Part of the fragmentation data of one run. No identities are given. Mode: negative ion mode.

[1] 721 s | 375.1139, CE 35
117.8384|126
134.0429|78
145.8631|40
151.9940|134
165.0685|246
167.9262|41
173.1274|55
191.1537|114
192.9329|71
195.0541|1000
216.8749|43
237.1904|63
239.0121|180
242.1035|321
321.0018|47
329.1089|47
355.1270|42
357.1347|79
357.9885|73

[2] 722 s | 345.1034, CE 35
146.1058|69
165.1442|212
257.0473|302
300.9949|1000
327.0769|114

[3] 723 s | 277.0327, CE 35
96.9388|1000

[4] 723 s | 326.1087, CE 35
127.1005|87
128.9555|100
136.9306|46
145.0283|1000
146.0508|84
146.9420|114
183.0798|53
184.0957|167
207.1048|135
222.9867|45
226.2164|86
237.1178|401
291.2395|71
309.3189|211

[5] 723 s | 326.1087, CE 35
128.0402|83
145.0356|46
145.9736|1000

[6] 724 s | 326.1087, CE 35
128.0101|89
146.0181|1000

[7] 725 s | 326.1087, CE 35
94.8786|78
129.0093|414
143.0957|61
179.0306|47
183.1579|135
183.9095|182
184.9112|125
186.2385|113
207.1796|61
231.1607|61
237.1135|1000
283.0545|124
291.1877|244
309.0855|491
312.3049|57
318.1252|168

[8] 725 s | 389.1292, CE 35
116.9350|42
207.0553|972
343.2578|1000

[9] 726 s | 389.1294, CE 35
207.1116|950
343.1921|1000

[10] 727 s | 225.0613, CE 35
181.0248|1000

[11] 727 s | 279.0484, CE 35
99.0084|1000
180.9639|683
218.2303|334
235.0264|883
240.0458|375
260.1596|474
261.0712|366

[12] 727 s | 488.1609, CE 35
145.9566|1000
343.2575|181

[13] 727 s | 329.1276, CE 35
120.8501|40
127.9341|55
129.0357|102
146.0754|1000
146.9890|873
193.2205|106
241.0654|185
256.9949|57
285.0399|116
311.1284|435

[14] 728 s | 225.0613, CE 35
181.0420|1000

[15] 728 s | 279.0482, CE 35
78.8957|41
96.9086|1000

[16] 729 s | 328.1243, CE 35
118.9111|57
145.9101|1000
147.0034|532
193.0977|185
285.3103|65
292.9237|47
301.2171|41
311.0176|250

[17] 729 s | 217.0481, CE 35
181.0882|1000

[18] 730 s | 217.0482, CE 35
180.9866|1000

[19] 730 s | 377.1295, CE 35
161.0890|74
179.0223|264
195.0750|1000
221.1682|73
280.8323|240
341.0664|150
359.2069|56

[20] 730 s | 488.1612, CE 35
146.0477|1000
343.2350|177

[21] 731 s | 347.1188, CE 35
165.0365|1000
257.2967|40
311.0290|301
329.1374|987

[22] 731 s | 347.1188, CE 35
164.9730|1000
301.1970|44
311.0952|121
329.1027|483

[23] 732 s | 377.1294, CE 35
178.9209|497
195.0643|1000
280.7857|267
341.0810|269

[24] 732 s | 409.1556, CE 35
184.0441|1000
185.1785|125
187.0448|123
223.1542|278
248.8878|51
262.1027|93
301.1223|318
378.1453|145

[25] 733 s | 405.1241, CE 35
153.0374|170
222.9983|315
240.1097|376
261.1620|165
290.1957|392
299.3046|117
387.3296|1000

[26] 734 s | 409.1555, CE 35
166.0303|93
184.1095|1000
184.9688|186
185.9402|506
229.1041|127
242.1192|56
247.1741|102
259.0212|73
331.1377|63
391.0667|106

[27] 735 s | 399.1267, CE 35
165.0423|700
308.9196|323
311.9423|495
337.1431|179
362.9751|1000

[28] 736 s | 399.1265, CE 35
179.0612|390
259.0560|1000
299.3340|300
309.1056|279
325.0363|367
357.2970|844
362.8905|429
380.9707|991

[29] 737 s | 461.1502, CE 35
415.2937|1000

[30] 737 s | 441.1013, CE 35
258.8590|79
343.1451|1000
423.2655|83

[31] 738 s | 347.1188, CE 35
164.9898|1000
166.0603|934
312.0934|52
330.2115|152

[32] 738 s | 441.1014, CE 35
259.0232|206
343.1758|1000
423.2227|64

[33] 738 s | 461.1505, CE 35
415.2496|1000

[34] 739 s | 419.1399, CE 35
291.1637|238
297.2044|1000
299.1865|328
314.0576|305
343.3481|685
383.4047|639
390.3081|263

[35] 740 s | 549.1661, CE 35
222.9886|87
266.8572|114
301.1568|44
323.2376|1000
325.2097|131
325.8187|73
366.6956|131
367.3633|377
387.1415|78
423.2765|97
457.1173|51
465.0283|88
489.1080|239
503.4694|476
513.0535|55
531.0695|66

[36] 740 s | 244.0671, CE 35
95.0554|1000
202.1293|234

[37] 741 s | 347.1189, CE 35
165.0040|1000
166.0584|890

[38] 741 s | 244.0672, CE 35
153.1582|1000
154.1421|550
167.9780|605

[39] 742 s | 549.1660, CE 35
323.2006|45
367.1877|87
423.0780|47
503.3132|1000

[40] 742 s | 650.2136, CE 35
288.0704|46
503.2695|1000
603.6093|78
604.3633|81

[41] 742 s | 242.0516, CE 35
140.9553|334
153.0409|1000
168.0543|835
169.8858|264

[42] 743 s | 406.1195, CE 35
343.3008|1000

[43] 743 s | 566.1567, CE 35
323.2134|93
404.2498|80
422.1095|42
503.2173|1000

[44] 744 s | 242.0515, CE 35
152.8122|1000

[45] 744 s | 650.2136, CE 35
503.3019|1000
604.0644|242

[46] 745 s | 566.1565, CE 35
503.2645|1000

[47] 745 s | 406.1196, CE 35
343.1622|1000

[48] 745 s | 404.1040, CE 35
268.2951|1000
290.0957|539
341.2513|819
369.2263|478
385.9562|587

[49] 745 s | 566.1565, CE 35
404.2531|73
503.2472|1000
504.2454|293

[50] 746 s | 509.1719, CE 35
164.9857|1000

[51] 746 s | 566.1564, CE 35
404.1000|41
405.1863|65
423.2783|48
503.1872|482
504.3129|1000

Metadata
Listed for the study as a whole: Petroselinum crispum, blank sample
Acquired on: LTQ-FT (Thermo Fisher Scientific)
Sample: organism: Petroselinum crispum; cultivar: Paramount; treatment: cultivation shelf grown; tissue: shoot
Project: LC-MS analysis of parsley
